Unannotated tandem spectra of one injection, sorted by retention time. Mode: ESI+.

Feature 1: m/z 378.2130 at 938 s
361.208 100
360.338 76
99.042 68
318.387 38
101.130 36
115.078 36
157.130 35
248.173 31
123.151 26
141.116 20
343.271 20
171.009 18
95.129 13
159.064 12
142.143 11
125.087 10
137.138 10
327.329 10
121.150 9
300.936 9
336.308 9
295.118 9
155.118 9
287.278 8
263.262 8
139.179 7
342.221 7
332.358 6
283.303 6
334.408 6
305.191 6
169.145 5
315.205 5
369.971 5
247.087 5
306.334 5

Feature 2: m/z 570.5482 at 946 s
272.289 100
225.201 44
514.332 19
328.351 18
254.275 18
553.442 18
496.571 14
135.071 9
149.189 5
137.103 5
123.114 4
513.416 4
552.399 4
158.155 3

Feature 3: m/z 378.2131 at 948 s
361.300 100
360.340 95
99.053 60
157.039 55
97.063 43
113.040 38
115.059 37
343.229 37
123.139 32
248.248 31
318.177 26
95.068 25
141.103 23
101.062 21
171.201 20
111.128 15
159.029 14
155.190 14
342.299 14
332.280 14
139.119 12
142.154 12
125.169 11
230.841 11
315.235 9
369.296 9
93.082 9
339.871 8
185.167 8
301.174 8
131.134 8
319.156 8
109.131 8
289.310 7
350.325 7
195.198 7

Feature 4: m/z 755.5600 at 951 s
184.074 100
570.549 90
185.078 13
638.455 5
272.298 3
225.222 3

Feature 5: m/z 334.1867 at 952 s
317.153 100
316.259 54
215.092 36
97.083 34
101.118 30
115.047 18
299.217 17
99.095 17
149.114 16
171.170 16
169.083 15
274.097 13
151.143 13
109.099 12
157.032 12
131.112 10
257.215 10
111.025 9
187.212 9
155.196 9
140.986 7
248.958 7
167.180 7
315.101 6
246.144 6
137.161 6
298.342 6
202.209 6
243.078 5
258.315 5
289.279 5
153.147 5
292.227 5
212.096 4
125.083 4
243.988 4

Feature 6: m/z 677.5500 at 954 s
184.074 100
185.078 29
186.078 13

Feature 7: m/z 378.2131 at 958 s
361.230 100
360.341 99
157.171 65
123.161 45
115.133 43
318.120 40
113.138 32
248.266 32
343.199 32
101.073 27
349.330 26
141.155 24
359.414 20
195.092 18
95.038 17
231.175 16
137.093 16
289.277 14
109.057 14
301.179 12
290.218 11
142.106 11
316.278 11
155.048 11
304.375 10
85.103 10
320.082 9
315.310 8
139.116 8
327.244 7
314.179 7
319.308 7
199.154 7
313.158 6
196.143 6
370.054 6

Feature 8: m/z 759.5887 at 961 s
700.481 100
699.444 97
741.577 79
504.036 59
742.550 51
701.453 49
629.271 48
729.683 48
281.009 43
503.005 39
635.462 31
671.449 27
429.199 25
740.902 25
724.553 25
618.495 23
430.037 23
282.053 22
571.301 22
341.200 21
572.731 17
355.156 17
443.361 15
574.649 15
455.193 15
485.273 15
311.177 14
309.158 14
505.233 14
353.198 13
399.099 13
515.338 13
683.392 13
267.184 13
527.433 13
473.273 13

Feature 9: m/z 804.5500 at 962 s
744.529 100
184.041 89
745.520 36
743.659 13
620.543 12
787.687 7
786.591 5
621.564 5
785.651 4
619.639 4

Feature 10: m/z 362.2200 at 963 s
345.171 100
344.341 36
99.115 18
113.144 16
101.126 13
327.152 11
157.046 11
97.066 10
299.204 10
123.050 8
243.286 8
141.064 8
260.231 8
302.307 8
132.123 8
232.157 7
317.252 7
111.047 6
303.269 4
181.188 4
231.190 4
259.113 4
304.125 4
326.371 4
318.179 4
127.131 4
139.115 3
230.250 3
215.146 3

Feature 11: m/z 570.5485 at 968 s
272.294 100
225.206 50
553.456 33
254.275 21
328.308 16
496.540 13
135.099 11
552.717 10
123.156 5
137.108 5
149.146 5
121.047 4

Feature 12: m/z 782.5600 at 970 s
184.054 100
185.031 19
186.043 4

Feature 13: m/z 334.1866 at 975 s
317.185 100
316.383 77
215.139 60
171.126 37
169.070 36
101.020 34
115.086 26
97.122 25
157.119 24
113.096 24
111.062 24
299.059 21
99.061 21
109.067 21
155.029 20
149.136 17
274.139 17
167.178 14
141.137 14
203.262 14
139.090 11
204.243 10
125.090 10
131.097 9
288.165 8
153.161 8
202.143 7
271.201 7
127.073 6
187.172 6
276.182 6
290.310 6
275.106 6
259.103 5
124.076 5
282.927 5

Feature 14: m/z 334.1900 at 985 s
317.144 100
316.184 72
171.157 35
101.072 34
215.132 34
97.071 32
169.151 30
99.082 23
113.028 22
109.042 21
115.132 20
299.186 18
157.097 15
131.114 14
274.080 13
167.016 13
123.091 12
155.188 10
298.355 10
149.095 10
259.121 10
257.256 10
127.128 9
185.159 8
192.970 8
290.150 8
272.162 8
271.138 8
111.077 7
243.083 7
276.282 7
141.034 7
225.227 7
292.232 6
332.286 6
177.075 6

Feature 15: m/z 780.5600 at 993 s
184.022 100
720.547 10
721.532 4

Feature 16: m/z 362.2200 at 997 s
345.215 100
99.132 16
113.002 14
327.229 14
123.067 12
97.120 11
157.088 10
115.099 9
302.348 9
101.048 9
232.225 7
132.158 7
95.108 6
215.185 6
243.221 6
260.157 5
285.230 5
181.145 5
317.269 4
133.063 4
169.152 4
343.661 4
139.122 4
137.011 4
141.162 4
262.127 4
149.138 3
303.150 3
159.073 3
299.235 3

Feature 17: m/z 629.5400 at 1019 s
342.330 100
341.384 84
343.299 18
629.541 9
270.237 7
269.242 6
203.184 4
344.280 3

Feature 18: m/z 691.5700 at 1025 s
184.074 100
185.078 26
186.078 11

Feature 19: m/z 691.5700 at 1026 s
184.005 100
185.038 27
673.593 12
186.040 11
672.599 6
593.559 4

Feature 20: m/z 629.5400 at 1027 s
342.344 100
341.408 83
343.319 25
270.219 7
269.262 6
203.162 4

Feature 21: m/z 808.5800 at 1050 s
184.042 100
748.596 20
185.038 16
747.663 4
749.598 3

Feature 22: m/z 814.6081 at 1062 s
184.074 100
502.331 19
629.547 14
814.599 13
341.305 7
503.333 6
342.309 6
125.000 5
524.315 5
673.526 4
504.343 4
631.477 3
631.527 3
95.085 3
343.313 3

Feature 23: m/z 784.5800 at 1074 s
184.038 100
185.027 17
725.491 13
724.497 13

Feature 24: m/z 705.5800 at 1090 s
184.081 100
185.037 25
687.651 11
186.138 8
686.671 5

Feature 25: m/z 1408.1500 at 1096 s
184.074 100
185.077 11
125.000 10
98.984 3

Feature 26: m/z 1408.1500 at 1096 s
704.638 100
703.756 86
887.729 79
886.806 56
705.587 19
888.671 19
718.671 4
717.672 4

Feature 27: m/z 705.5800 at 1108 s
184.071 100
185.044 26
687.637 12
186.039 9
686.614 6
705.579 3

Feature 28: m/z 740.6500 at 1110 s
184.039 100
185.071 25
722.693 13
710.843 11
186.063 8
599.526 4
721.804 3

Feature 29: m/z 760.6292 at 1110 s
577.565 100
701.559 49
184.074 12
146.983 11
578.570 5
760.633 4

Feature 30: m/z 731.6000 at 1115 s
184.074 100
185.078 25
186.078 10

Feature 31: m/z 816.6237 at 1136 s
758.601 100
631.669 19
675.505 18
184.036 6
757.677 3

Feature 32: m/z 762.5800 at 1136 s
184.074 100
186.078 43
185.078 42
187.082 9
125.000 4

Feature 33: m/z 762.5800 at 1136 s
184.045 100
186.050 50
185.061 50
187.041 12

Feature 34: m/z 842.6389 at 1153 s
659.504 100
184.074 67
146.982 31
783.491 14
637.514 13
513.242 5
312.308 4
457.946 4
760.251 4
467.312 4
615.103 4
101.919 4
466.247 4
526.820 4
92.861 4
134.857 3

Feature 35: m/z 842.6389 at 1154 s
783.619 100
784.718 75
659.611 14

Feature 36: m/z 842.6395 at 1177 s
784.642 100
783.585 93
782.566 15
842.632 14
184.107 11
657.672 4

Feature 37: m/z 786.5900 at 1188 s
184.051 100
185.012 16
743.421 7

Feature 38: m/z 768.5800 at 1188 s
184.053 100
185.071 19
709.585 16
527.374 7
186.079 5
587.776 4
526.406 3

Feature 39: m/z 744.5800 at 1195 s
184.076 100
185.013 18
503.334 6
502.298 4
186.023 3

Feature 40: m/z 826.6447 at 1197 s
184.074 100
279.148 13
607.479 8
681.244 6
512.018 5
568.201 5
657.698 5
636.194 5
764.926 5
326.404 5
608.528 4
226.008 4
746.058 4
94.965 4

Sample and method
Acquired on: LTQ Velos ETD
Study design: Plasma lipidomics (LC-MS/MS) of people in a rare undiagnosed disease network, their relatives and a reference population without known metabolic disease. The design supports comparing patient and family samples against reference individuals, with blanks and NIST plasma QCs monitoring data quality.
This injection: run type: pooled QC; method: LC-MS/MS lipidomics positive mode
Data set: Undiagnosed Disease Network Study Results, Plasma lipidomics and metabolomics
